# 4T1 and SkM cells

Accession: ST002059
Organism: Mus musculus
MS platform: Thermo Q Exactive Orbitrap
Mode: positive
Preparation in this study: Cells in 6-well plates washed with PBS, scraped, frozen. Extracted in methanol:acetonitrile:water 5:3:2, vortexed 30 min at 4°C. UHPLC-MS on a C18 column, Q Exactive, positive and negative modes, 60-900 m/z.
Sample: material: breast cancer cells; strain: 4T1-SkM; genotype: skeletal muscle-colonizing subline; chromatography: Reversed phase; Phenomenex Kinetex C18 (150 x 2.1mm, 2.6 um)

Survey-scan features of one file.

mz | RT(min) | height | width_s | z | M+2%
189.073 | 0.92 | 5.6e4 | 2 | - | -
189.959 | 0.92 | 3.7e4 | 12 | - | -
236.957 | 0.92 | 3.3e4 | 11 | - | -
211.940 | 0.92 | 3.3e4 | 11 | - | -
155.974 | 0.92 | 3.2e4 | 55 | - | -
275.934 | 0.92 | 3.0e4 | 6 | - | -
229.907 | 0.92 | 2.9e4 | 7 | - | -
116.972 | 0.92 | 2.2e4 | 3 | - | -
264.989 | 0.92 | 3.3e4 | 9 | - | -
115.957 | 0.92 | 3.0e4 | 22 | - | -
201.148 | 0.92 | 2.0e4 | 6 | - | -
171.063 | 0.93 | 2.2e4 | 2 | - | -
131.974 | 0.94 | 4.0e5 | 51 | - | -
306.080 | 0.94 | 3.2e5 | 1 | - | -
128.071 | 0.94 | 1.9e5 | 71 | - | -
232.129 | 0.94 | 1.3e5 | 1 | - | -
339.192 | 0.94 | 8.7e4 | 1 | - | -
183.989 | 0.94 | 7.5e4 | 51 | - | -
111.968 | 0.94 | 7.3e4 | 49 | - | -
170.958 | 0.94 | 2.5e4 | 1 | - | -
197.117 | 0.94 | 2.1e4 | 8 | - | -
246.144 | 0.94 | 1.5e5 | 2 | - | -
537.168 | 0.95 | 4.1e5 | 1 | - | -
174.534 | 0.95 | 3.8e5 | 2 | 2 | -
138.043 | 0.95 | 2.7e5 | 2 | - | -
559.150 | 0.95 | 2.4e5 | 1 | - | -
314.145 | 0.95 | 2.1e5 | 1 | - | -
257.045 | 0.95 | 1.4e5 | 2 | - | -
394.066 | 0.95 | 1.3e5 | 2 | - | -
353.040 | 0.95 | 1.2e5 | 2 | - | -
195.048 | 0.95 | 9.1e4 | 1 | - | -
311.123 | 0.95 | 8.2e4 | 1 | - | -
133.049 | 0.95 | 7.8e4 | 1 | - | -
146.118 | 0.95 | 4.8e4 | 1 | - | -
411.028 | 0.95 | 4.6e4 | 1 | - | -
313.051 | 0.95 | 4.6e4 | 1 | - | -
185.154 | 0.95 | 3.1e4 | 45 | - | -
230.982 | 0.95 | 2.5e4 | 4 | - | -
189.123 | 0.95 | 3.7e5 | 2 | - | -
100.033 | 0.95 | 2.5e5 | 37 | - | -
